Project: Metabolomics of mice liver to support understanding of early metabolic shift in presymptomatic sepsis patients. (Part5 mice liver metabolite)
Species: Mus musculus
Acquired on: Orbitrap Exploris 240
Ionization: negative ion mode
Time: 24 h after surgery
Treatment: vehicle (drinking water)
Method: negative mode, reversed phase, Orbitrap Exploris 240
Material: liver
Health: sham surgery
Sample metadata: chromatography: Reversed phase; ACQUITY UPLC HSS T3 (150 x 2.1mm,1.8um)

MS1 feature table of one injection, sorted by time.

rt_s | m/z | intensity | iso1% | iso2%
276 | 385.989 | 8.5e4 | - | -
276 | 445.944 | 7.9e4 | - | -
276 | 375.961 | 7.8e4 | - | -
276 | 400.962 | 6.3e4 | - | -
276 | 392.930 | 5.2e4 | - | -
276 | 633.840 | 4.2e4 | - | -
276 | 426.911 | 3.6e4 | - | -
277 | 455.972 | 6.7e4 | - | -
277 | 404.975 | 3.9e4 | - | -
277 | 394.946 | 3.3e4 | - | -
278 | 219.081 | 1.3e5 | - | -
280 | 336.060 | 2.1e5 | - | -
280 | 319.067 | 6.7e4 | - | -
281 | 129.867 | 9.4e4 | - | -
281 | 358.071 | 3.7e4 | - | -
282 | 263.866 | 3.7e4 | - | -
282 | 307.856 | 1.6e5 | - | -
282 | 136.863 | 1.4e5 | - | -
282 | 484.790 | 4.4e4 | - | -
282 | 334.864 | 4.0e4 | - | -
283 | 258.182 | 1.1e5 | - | -
283 | 231.871 | 9.7e4 | - | -
283 | 178.880 | 5.6e4 | - | -
283 | 185.884 | 3.5e4 | - | -
284 | 159.869 | 6.9e4 | - | -
284 | 201.088 | 3.6e4 | - | -
284 | 210.867 | 3.5e4 | - | -
284 | 292.167 | 1.9e5 | 20 | -
284 | 326.830 | 1.4e5 | - | -
284 | 249.092 | 8.1e4 | - | -
284 | 193.877 | 7.9e4 | - | -
284 | 316.801 | 4.7e4 | - | -
284 | 267.848 | 3.8e4 | - | -
285 | 172.868 | 1.5e5 | - | -
285 | 128.878 | 1.5e5 | - | -
285 | 189.858 | 9.3e4 | - | -
285 | 238.858 | 8.9e4 | - | -
285 | 197.890 | 8.6e4 | - | -
285 | 376.057 | 7.3e4 | - | -
285 | 366.029 | 6.4e4 | - | -
285 | 187.109 | 6.4e4 | - | -
285 | 357.997 | 4.3e4 | - | -
286 | 136.910 | 2.1e5 | - | -
286 | 221.842 | 1.6e5 | - | -
286 | 248.887 | 8.2e4 | - | -
286 | 153.900 | 7.4e4 | - | -
286 | 318.798 | 3.6e4 | - | -
286 | 210.885 | 5.0e4 | - | -
286 | 137.036 | 3.6e4 | - | -
287 | 301.131 | 8.3e4 | - | -
287 | 231.099 | 3.6e4 | - | -
288 | 461.910 | 6.4e4 | - | -
288 | 141.913 | 4.4e4 | - | -
289 | 100.934 | 1.9e5 | - | -
289 | 257.819 | 9.3e4 | - | -
289 | 197.808 | 9.1e4 | - | -
289 | 228.846 | 7.8e4 | - | -
289 | 195.811 | 7.5e4 | - | -
289 | 173.926 | 7.2e4 | - | -
289 | 144.923 | 6.8e4 | - | -
289 | 199.805 | 4.0e4 | - | -
289 | 285.853 | 3.9e4 | - | -
289 | 119.907 | 3.4e4 | - | -
289 | 286.189 | 8.7e4 | - | -
289 | 220.909 | 3.5e4 | - | -
290 | 230.843 | 5.3e4 | - | -
290 | 169.907 | 3.6e4 | - | -
292 | 297.827 | 4.8e4 | - | -
292 | 242.852 | 3.6e4 | - | -
292 | 148.879 | 8.7e4 | - | -
292 | 255.822 | 8.1e4 | - | -
293 | 133.907 | 9.5e4 | - | -
293 | 242.888 | 5.6e4 | - | -
293 | 529.980 | 3.6e4 | - | -
293 | 150.876 | 3.4e4 | - | -
294 | 213.873 | 7.8e4 | - | -
294 | 303.913 | 6.8e4 | - | -
294 | 145.881 | 3.5e4 | - | -
294 | 122.894 | 4.5e4 | - | -
294 | 340.854 | 3.6e4 | - | -
294 | 103.920 | 3.4e4 | - | -
294 | 476.776 | 3.3e4 | - | -
295 | 162.042 | 5.8e4 | - | -
295 | 207.919 | 4.7e4 | - | -
295 | 212.882 | 3.8e4 | - | -
295 | 234.924 | 3.7e4 | - | -
296 | 361.961 | 2.0e5 | - | -
296 | 371.990 | 1.9e5 | - | -
296 | 351.932 | 1.8e5 | - | -
296 | 511.793 | 1.2e5 | - | -
296 | 353.929 | 1.0e5 | - | -
296 | 227.067 | 1.0e5 | - | -
296 | 265.851 | 6.3e4 | - | -
296 | 453.786 | 6.2e4 | - | -
296 | 363.958 | 5.8e4 | - | -
296 | 328.828 | 5.6e4 | - | -
296 | 275.880 | 5.6e4 | - | -
296 | 568.140 | 4.7e4 | - | -
296 | 163.929 | 4.6e4 | - | -
296 | 98.907 | 4.5e4 | - | -
296 | 554.720 | 4.4e4 | - | -
296 | 465.787 | 9.4e4 | - | -
296 | 169.925 | 3.7e4 | - | -
296 | 203.886 | 3.5e4 | - | -
296 | 611.718 | 3.3e4 | - | -
297 | 211.918 | 2.1e5 | - | -
297 | 163.847 | 1.8e5 | - | -
297 | 161.850 | 1.7e5 | - | -
297 | 209.834 | 1.5e5 | - | -
297 | 219.863 | 1.5e5 | - | -
297 | 123.902 | 1.4e5 | - | -
297 | 187.873 | 1.3e5 | - | -
297 | 238.875 | 1.2e5 | - | -
297 | 199.899 | 1.1e5 | - | -
297 | 129.867 | 1.1e5 | - | -
297 | 167.928 | 1.1e5 | - | -
297 | 293.885 | 9.7e4 | - | -
297 | 223.902 | 9.6e4 | - | -
297 | 248.904 | 9.1e4 | - | -
297 | 153.913 | 8.8e4 | - | -
297 | 656.715 | 7.9e4 | - | -
297 | 201.889 | 7.8e4 | - | -
297 | 189.870 | 7.7e4 | - | -
297 | 91.912 | 7.2e4 | - | -
297 | 283.856 | 7.1e4 | - | -
297 | 252.916 | 6.7e4 | - | -
297 | 102.934 | 6.4e4 | - | -
297 | 165.844 | 5.6e4 | - | -
297 | 265.890 | 4.8e4 | - | -
297 | 240.872 | 4.7e4 | - | -
297 | 279.906 | 4.7e4 | - | -
297 | 229.902 | 4.4e4 | - | -
297 | 498.785 | 4.4e4 | - | -
297 | 224.896 | 4.0e4 | - | -
297 | 157.899 | 3.9e4 | - | -
297 | 203.844 | 3.3e4 | - | -
298 | 123.878 | 7.0e4 | - | -
298 | 213.915 | 5.9e4 | - | -
298 | 143.884 | 4.8e4 | - | -
298 | 521.774 | 3.9e4 | - | -
299 | 237.934 | 5.6e4 | 21 | -
299 | 352.854 | 5.2e4 | - | -
299 | 158.908 | 4.2e4 | - | -
299 | 533.775 | 3.8e4 | - | -
299 | 237.088 | 1.6e5 | - | -
299 | 653.156 | 1.1e5 | - | -
299 | 494.790 | 8.4e4 | - | -
299 | 308.865 | 5.6e4 | - | -
300 | 346.047 | 1.3e5 | - | -
300 | 336.018 | 1.0e5 | - | -
300 | 182.897 | 9.6e4 | - | -
300 | 325.989 | 8.3e4 | - | -
300 | 137.036 | 3.6e4 | - | -
301 | 286.189 | 1.0e5 | - | -
301 | 529.051 | 1.9e5 | - | -
301 | 488.109 | 5.9e4 | - | -
302 | 591.180 | 1.0e5 | 34 | -
303 | 320.173 | 2.1e5 | - | -
303 | 588.066 | 2.0e5 | - | -
303 | 135.032 | 1.8e5 | - | -
303 | 335.061 | 1.8e5 | 14 | -
303 | 649.147 | 1.8e5 | - | -
303 | 326.057 | 1.4e5 | - | -
303 | 366.998 | 1.3e5 | - | -
303 | 232.931 | 1.1e5 | - | -
303 | 408.002 | 9.0e4 | - | -
303 | 188.941 | 9.0e4 | - | -
303 | 625.049 | 8.1e4 | - | -
303 | 203.082 | 8.1e4 | - | -
303 | 205.035 | 8.0e4 | - | -
303 | 735.004 | 7.7e4 | - | -
303 | 414.945 | 7.5e4 | - | -
303 | 229.937 | 7.3e4 | - | -
303 | 135.029 | 5.4e4 | - | -
303 | 185.947 | 5.4e4 | - | -
303 | 657.061 | 5.1e4 | - | -
303 | 143.952 | 4.8e4 | - | -
303 | 191.020 | 4.4e4 | - | -
303 | 411.008 | 4.1e4 | - | -
303 | 175.942 | 3.7e4 | - | -
303 | 162.982 | 1.8e5 | - | -
303 | 557.137 | 1.7e5 | - | -
303 | 431.063 | 1.6e5 | - | -
303 | 635.080 | 1.4e5 | - | -
303 | 475.132 | 1.4e5 | - | -
303 | 339.838 | 9.2e4 | - | -
303 | 383.042 | 8.4e4 | - | -
303 | 237.092 | 6.1e4 | - | -
303 | 397.031 | 5.9e4 | - | -
303 | 624.042 | 5.6e4 | - | -
303 | 110.976 | 4.6e4 | - | -
303 | 349.996 | 4.0e4 | - | -
303 | 341.835 | 3.9e4 | - | -
303 | 189.940 | 3.4e4 | - | -
304 | 427.915 | 1.0e5 | - | -
304 | 429.912 | 1.0e5 | - | -
304 | 512.929 | 9.0e4 | - | -
304 | 466.923 | 5.7e4 | - | -
304 | 157.931 | 5.6e4 | - | -
304 | 459.997 | 5.2e4 | - | -
304 | 469.955 | 4.2e4 | - | -
305 | 679.080 | 1.2e5 | - | -
306 | 267.098 | 1.0e5 | - | -
306 | 237.934 | 5.4e4 | - | -
306 | 143.035 | 4.4e4 | - | -
307 | 227.905 | 5.5e4 | - | -
308 | 255.822 | 9.6e4 | - | -
308 | 325.990 | 5.5e4 | - | -
308 | 229.902 | 4.0e4 | - | -
308 | 336.018 | 8.3e4 | - | -
309 | 237.088 | 5.9e4 | - | -
309 | 533.775 | 3.8e4 | - | -
310 | 536.113 | 5.9e4 | - | -
311 | 385.972 | 1.1e5 | - | -
311 | 138.056 | 1.1e5 | - | -
311 | 375.943 | 9.5e4 | - | -
311 | 257.914 | 7.8e4 | - | -
311 | 453.786 | 6.3e4 | - | -
311 | 306.911 | 3.8e4 | - | -
312 | 251.104 | 1.1e5 | - | -
312 | 482.790 | 6.3e4 | 21 | -
312 | 309.857 | 3.3e4 | - | -
313 | 360.071 | 4.9e4 | - | -
313 | 185.884 | 3.5e4 | - | -
313 | 263.866 | 3.3e4 | - | -
314 | 308.125 | 1.1e5 | - | -
314 | 511.793 | 1.1e5 | 25 | -
314 | 445.121 | 9.6e4 | - | -
314 | 248.904 | 8.7e4 | - | -
314 | 133.907 | 8.3e4 | - | -
314 | 303.913 | 6.4e4 | - | -
314 | 242.887 | 5.6e4 | - | -
314 | 230.843 | 5.3e4 | - | -
314 | 498.785 | 3.6e4 | - | -
314 | 247.885 | 3.4e4 | - | -
315 | 219.863 | 1.4e5 | - | -
315 | 116.929 | 1.3e5 | - | -
315 | 238.875 | 1.2e5 | - | -
315 | 201.889 | 1.0e5 | - | -
315 | 187.873 | 1.0e5 | - | -
315 | 223.902 | 8.8e4 | - | -
315 | 213.873 | 8.6e4 | - | -
315 | 91.912 | 8.3e4 | - | -
315 | 332.031 | 7.0e4 | - | -
315 | 252.916 | 6.8e4 | - | -
315 | 656.715 | 6.4e4 | - | -
315 | 283.856 | 5.7e4 | - | -
315 | 275.919 | 4.4e4 | - | -
315 | 466.793 | 3.6e4 | - | -
315 | 169.907 | 3.6e4 | - | -
315 | 821.908 | 6.3e4 | - | -
315 | 185.875 | 3.4e4 | - | -
316 | 209.834 | 1.5e5 | - | -
316 | 199.899 | 8.9e4 | - | -
316 | 293.885 | 8.5e4 | - | -
316 | 281.114 | 6.1e4 | - | -
316 | 169.925 | 4.3e4 | - | -
316 | 289.934 | 4.2e4 | - | -
316 | 285.853 | 4.0e4 | - | -
317 | 161.850 | 1.8e5 | - | -
317 | 163.847 | 1.7e5 | - | -
317 | 197.808 | 1.1e5 | - | -
317 | 129.867 | 1.0e5 | - | -
317 | 228.846 | 8.4e4 | - | -
317 | 144.923 | 7.9e4 | - | -
317 | 173.926 | 7.4e4 | - | -
317 | 189.870 | 6.9e4 | - | -
317 | 153.913 | 6.6e4 | - | -
317 | 165.844 | 5.9e4 | - | -
317 | 199.805 | 5.5e4 | - | -
317 | 143.884 | 5.4e4 | - | -
317 | 352.854 | 4.8e4 | - | -
317 | 234.924 | 4.6e4 | - | -
317 | 119.908 | 3.4e4 | - | -
317 | 231.871 | 9.8e4 | - | -
317 | 195.811 | 7.5e4 | - | -
317 | 250.884 | 3.4e4 | - | -
318 | 233.097 | 2.3e5 | - | -
318 | 357.961 | 1.5e5 | - | -
318 | 359.958 | 8.6e4 | - | -
318 | 203.886 | 7.4e4 | - | -
318 | 224.895 | 4.5e4 | - | -
318 | 344.183 | 3.7e4 | - | -
318 | 385.998 | 3.5e4 | - | -
319 | 350.034 | 8.2e4 | - | -
319 | 340.005 | 7.2e4 | - | -
319 | 342.002 | 4.9e4 | - | -
319 | 210.867 | 3.8e4 | - | -
319 | 531.221 | 3.8e4 | - | -
320 | 372.964 | 1.5e5 | - | -
320 | 351.056 | 1.3e5 | - | -
320 | 482.918 | 1.1e5 | - | -
320 | 295.094 | 8.3e4 | - | -
320 | 419.959 | 7.1e4 | - | -
320 | 151.027 | 7.0e4 | - | -
320 | 527.916 | 6.6e4 | - | -
320 | 443.910 | 5.1e4 | - | -
320 | 445.907 | 4.5e4 | - | -
320 | 627.841 | 3.9e4 | - | -
321 | 309.109 | 1.1e5 | - | -
321 | 344.077 | 4.2e4 | - | -
322 | 292.130 | 1.4e5 | - | -
322 | 238.858 | 1.1e5 | - | -
323 | 161.850 | 1.9e5 | - | -
323 | 257.819 | 9.8e4 | - | -
323 | 335.065 | 9.2e4 | - | -
323 | 189.870 | 7.1e4 | - | -
323 | 230.843 | 5.8e4 | - | -
323 | 312.095 | 4.4e4 | - | -
323 | 265.890 | 4.2e4 | - | -
323 | 223.840 | 3.9e4 | - | -
324 | 292.167 | 1.1e5 | - | -
324 | 267.848 | 4.8e4 | - | -
325 | 201.889 | 9.9e4 | - | -
325 | 148.879 | 9.2e4 | - | -
325 | 283.856 | 6.0e4 | - | -
325 | 199.805 | 5.1e4 | - | -
325 | 143.884 | 5.0e4 | - | -
325 | 157.899 | 4.8e4 | - | -
325 | 240.872 | 4.8e4 | - | -
325 | 119.908 | 3.4e4 | - | -
326 | 228.846 | 8.1e4 | - | -
326 | 265.851 | 6.7e4 | - | -
326 | 144.067 | 5.1e4 | - | -
326 | 169.925 | 5.0e4 | - | -
326 | 242.852 | 4.6e4 | - | -
326 | 410.042 | 3.4e4 | - | -
326 | 349.837 | 3.3e4 | - | -
327 | 221.843 | 1.8e5 | - | -
327 | 307.856 | 1.6e5 | - | -
327 | 233.097 | 4.7e4 | - | -
327 | 326.830 | 1.6e5 | - | -
327 | 129.867 | 1.1e5 | - | -
327 | 213.915 | 8.2e4 | - | -
327 | 213.873 | 7.4e4 | - | -
327 | 316.188 | 7.1e4 | - | -
327 | 316.801 | 5.4e4 | - | -
327 | 203.886 | 5.1e4 | - | -
327 | 233.861 | 4.4e4 | - | -
327 | 246.965 | 4.1e4 | - | -
327 | 466.817 | 3.4e4 | - | -
328 | 163.847 | 1.7e5 | - | -
328 | 279.099 | 1.1e5 | - | -
328 | 338.859 | 8.3e4 | - | -
328 | 195.811 | 7.4e4 | - | -
328 | 165.844 | 5.2e4 | - | -
328 | 484.789 | 4.9e4 | - | -
328 | 521.774 | 4.8e4 | - | -
328 | 318.798 | 3.6e4 | - | -
328 | 556.719 | 3.4e4 | - | -
328 | 259.816 | 3.4e4 | - | -
329 | 209.834 | 1.4e5 | - | -
329 | 167.928 | 1.3e5 | - | -
329 | 656.715 | 7.2e4 | - | -
329 | 123.878 | 7.2e4 | - | -
329 | 320.886 | 7.0e4 | - | -
329 | 279.906 | 5.8e4 | - | -
329 | 224.895 | 5.4e4 | - | -
329 | 285.909 | 5.3e4 | - | -
329 | 297.827 | 5.1e4 | - | -
329 | 242.888 | 4.7e4 | - | -
329 | 285.853 | 4.1e4 | - | -
329 | 611.717 | 4.0e4 | - | -
329 | 125.899 | 4.4e4 | - | -
329 | 150.876 | 3.6e4 | - | -
330 | 334.035 | 7.7e4 | - | -
330 | 334.960 | 7.6e4 | - | -
330 | 338.830 | 3.3e4 | - | -
331 | 296.987 | 2.0e5 | - | -
331 | 488.179 | 1.8e5 | - | -
331 | 436.136 | 1.8e5 | - | -
331 | 263.026 | 1.8e5 | - | -
331 | 463.983 | 1.5e5 | 18 | 29
331 | 309.013 | 1.5e5 | - | -
331 | 386.040 | 1.5e5 | - | -
331 | 315.049 | 1.4e5 | - | -
331 | 232.931 | 1.4e5 | - | -
331 | 480.145 | 1.4e5 | - | -
331 | 217.119 | 1.3e5 | - | -
331 | 188.941 | 1.2e5 | - | -
331 | 154.089 | 1.2e5 | - | -
331 | 431.037 | 1.1e5 | - | -
331 | 298.984 | 1.1e5 | - | -
331 | 638.917 | 1.0e5 | 27 | -
331 | 255.044 | 1.0e5 | - | -
331 | 330.022 | 9.6e4 | - | -
331 | 229.937 | 7.9e4 | - | -
331 | 766.040 | 7.6e4 | - | -
331 | 157.931 | 7.3e4 | - | -
331 | 265.023 | 7.3e4 | - | -
331 | 473.988 | 7.3e4 | - | -
331 | 332.964 | 7.2e4 | - | -
331 | 185.947 | 7.2e4 | - | -
331 | 429.978 | 6.8e4 | - | -
331 | 434.980 | 6.7e4 | - | -
331 | 143.952 | 6.1e4 | - | -
331 | 175.942 | 5.7e4 | - | -
331 | 272.125 | 5.5e4 | - | -
331 | 503.152 | 5.3e4 | - | -
331 | 508.010 | 5.2e4 | - | -
